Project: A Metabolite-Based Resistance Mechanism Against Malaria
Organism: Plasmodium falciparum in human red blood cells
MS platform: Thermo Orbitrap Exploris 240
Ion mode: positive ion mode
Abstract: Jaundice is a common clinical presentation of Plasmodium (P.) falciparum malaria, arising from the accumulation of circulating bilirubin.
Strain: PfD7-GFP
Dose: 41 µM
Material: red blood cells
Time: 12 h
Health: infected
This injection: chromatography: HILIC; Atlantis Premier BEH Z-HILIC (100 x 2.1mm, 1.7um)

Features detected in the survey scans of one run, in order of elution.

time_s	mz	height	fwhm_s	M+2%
927	688.4556	7.1e4	6	-
927	146.1649	6.0e4	9	-
928	844.7183	1.7e5	6	-
928	837.1070	1.2e5	6	-
928	760.1976	1.2e5	9	-
928	892.5860	7.8e4	9	-
929	840.6108	3.0e5	7	-
929	842.1102	2.0e5	9	-
929	144.9565	1.7e5	102	-
929	210.1095	1.1e5	56	-
929	758.0999	9.9e4	12	-
930	840.3320	2.4e5	7	-
930	793.9457	1.6e5	6	-
930	802.2060	1.4e5	9	-
930	889.5269	1.2e5	10	-
930	801.1021	9.6e4	8	-
930	756.4996	9.4e4	17	-
930	839.8877	8.4e4	9	-
930	251.1849	8.2e4	347	-
930	795.6822	8.2e4	13	-
930	61.0395	7.8e4	141	-
930	895.6990	6.4e4	5	-
931	838.6093	1.6e5	5	-
931	837.9412	1.4e5	19	-
931	723.5735	1.4e5	11	-
931	759.9979	1.1e5	20	-
931	885.3511	8.2e4	8	-
931	844.9966	8.2e4	7	-
932	798.9464	2.0e5	7	-
932	847.1083	8.6e4	11	-
932	798.7387	8.1e4	5	-
933	858.1689	1.2e5	10	-
933	844.7757	1.0e5	7	-
933	796.5780	1.0e5	9	-
933	889.2325	8.0e4	10	-
934	794.2616	1.7e5	8	-
934	888.3506	1.7e5	22	-
934	896.7024	1.5e5	6	-
934	759.7019	1.3e5	14	-
934	758.8012	1.0e5	7	-
934	889.4683	9.9e4	10	-
934	759.8001	8.9e4	6	-
934	894.5834	6.6e4	6	-
934	840.8874	2.5e5	8	-
934	846.7743	1.9e5	18	-
934	850.2803	1.5e5	19	-
934	839.8318	1.5e5	13	-
934	837.5519	1.2e5	11	-
934	845.4937	9.0e4	5	-
934	757.8003	7.2e4	8	-
935	844.6066	3.2e5	6	-
935	799.8914	1.9e5	13	-
935	891.4677	1.7e5	22	-
935	754.9995	1.3e5	9	-
935	837.3875	1.1e5	9	-
935	896.5819	8.5e4	11	-
935	250.1773	7.0e4	68	-
936	798.5788	2.7e5	11	-
936	846.7188	1.9e5	12	-
936	758.5503	1.6e5	12	-
936	723.4786	1.5e5	27	-
936	845.8836	1.4e5	8	-
936	793.8385	9.0e4	6	-
936	714.5581	8.0e4	13	-
937	840.8327	1.7e5	24	-
937	893.7590	1.4e5	29	-
937	839.2205	1.4e5	19	-
937	840.0537	1.2e5	8	-
937	794.5779	1.2e5	8	-
937	795.3146	1.0e5	4	-
938	794.6826	2.1e5	8	-
938	842.8320	1.9e5	7	-
938	798.9993	1.7e5	32	-
938	756.9507	1.6e5	12	-
938	845.4400	1.3e5	6	-
938	839.7772	1.3e5	6	-
938	268.1036	1.1e5	232	-
939	841.9441	2.1e5	10	-
939	802.3664	1.9e5	28	-
939	800.2072	1.9e5	19	-
939	797.9469	1.6e5	29	-
939	888.8801	1.4e5	8	-
939	321.6996	1.4e5	8	-
939	896.8776	1.1e5	8	-
939	799.7356	1.1e5	14	-
939	795.9456	1.0e5	10	-
939	896.7609	1.0e5	9	-
939	895.4646	1.0e5	7	-
939	802.1001	9.4e4	7	-
939	352.2452	7.6e4	52	-
939	130.0859	6.7e4	18	-
940	298.1867	3.3e5	7	-
940	795.3667	2.1e5	11	-
940	759.7513	1.8e5	27	-
940	891.3529	1.6e5	17	-
940	688.5469	1.5e5	8	-
940	844.9991	1.3e5	6	-
940	755.1492	1.2e5	8	-
940	848.4983	1.1e5	5	-
940	838.6103	1.0e5	7	-
941	723.1437	2.2e5	6	-
941	797.7368	1.5e5	20	-
941	838.6641	1.4e5	12	-
942	799.5799	4.1e5	17	-
942	838.1074	2.4e5	18	-
942	850.2241	2.1e5	11	-
942	487.2124	1.8e5	6	-
942	887.4662	1.8e5	8	-
942	896.6418	1.7e5	14	-
942	721.5261	1.7e5	22	-
942	842.8884	1.6e5	7	-
942	756.6491	1.5e5	9	-
942	798.0540	1.2e5	5	-
942	762.2976	1.1e5	7	-
942	888.8230	9.9e4	6	-
943	842.9986	2.1e5	12	-
943	798.4732	2.1e5	7	-
943	850.3357	1.8e5	6	-
943	858.2801	1.7e5	9	-
943	797.6322	1.4e5	13	-
943	795.1037	1.4e5	20	-
943	845.2220	1.1e5	5	-
943	755.0994	1.0e5	12	-
944	887.4090	2.4e5	14	-
944	842.1663	2.1e5	14	-
944	794.9462	2.1e5	6	-
944	714.5583	1.4e5	5	-
944	846.4946	1.3e5	17	-
944	805.6344	1.2e5	19	-
945	723.2874	4.0e5	7	-
945	68.1290	3.7e5	5	-
945	838.9428	3.6e5	6	-
945	798.4202	3.3e5	15	-
945	850.3910	2.0e5	34	-
945	840.7765	1.6e5	47	-
945	885.4652	1.4e5	7	-
946	757.5515	5.6e5	8	-
946	893.1167	4.9e5	11	-
946	757.6516	3.5e5	17	-
946	842.6098	3.0e5	18	-
946	894.2907	2.7e5	6	-
946	892.8208	2.7e5	21	-
946	841.8884	2.2e5	16	-
946	889.2902	2.0e5	6	-
946	846.5488	1.8e5	7	-
946	796.5255	1.7e5	14	-
946	887.9386	1.5e5	11	-
946	794.2073	1.5e5	17	-
946	800.6845	1.4e5	7	-
946	758.0502	9.3e4	18	-
946	842.4992	4.6e5	9	-
946	894.0538	3.4e5	6	-
946	843.3306	3.0e5	27	-
946	887.5258	2.3e5	12	-
946	759.7018	2.1e5	14	-
946	796.0521	1.6e5	11	-
946	839.3313	1.5e5	6	-
946	894.5257	1.5e5	6	-
946	794.5260	1.3e5	11	-
946	793.1547	1.1e5	7	-
947	888.1152	4.6e5	12	-
947	840.6096	4.4e5	7	-
947	721.1440	4.4e5	7	-
947	843.4429	4.3e5	26	-
947	757.6015	4.2e5	7	-
947	799.1050	4.2e5	32	-
947	721.2395	4.2e5	26	-
947	891.2350	4.0e5	13	-
947	796.2099	3.9e5	9	-
947	799.5272	3.9e5	24	-
947	796.2625	3.8e5	8	-
947	797.7894	3.2e5	9	-
947	723.1915	3.0e5	10	-
947	838.1629	3.0e5	9	-
947	893.9358	2.8e5	13	-
947	892.4692	2.7e5	7	-
947	892.3514	2.4e5	15	-
947	888.2318	2.4e5	14	-
947	891.3533	2.4e5	5	-
947	857.8692	2.4e5	14	-
947	670.0756	2.3e5	11	-
947	888.4681	2.2e5	12	-
947	893.6453	2.1e5	21	-
947	891.5284	2.0e5	15	-
947	896.7615	1.8e5	11	-
947	795.4198	1.7e5	6	-
947	858.1691	1.7e5	9	-
947	846.6062	1.4e5	15	-
947	801.3663	1.4e5	12	-
947	651.1140	1.2e5	14	-
947	146.1649	1.0e5	17	-
948	779.5170	5.6e5	7	-
948	857.5683	5.6e5	17	-
948	857.2675	5.5e5	10	-
948	840.3872	5.3e5	19	-
948	857.4681	4.9e5	20	-
948	840.6650	4.7e5	9	-
948	893.3522	4.2e5	14	-
948	840.5542	4.0e5	31	-
948	779.4261	3.6e5	25	-
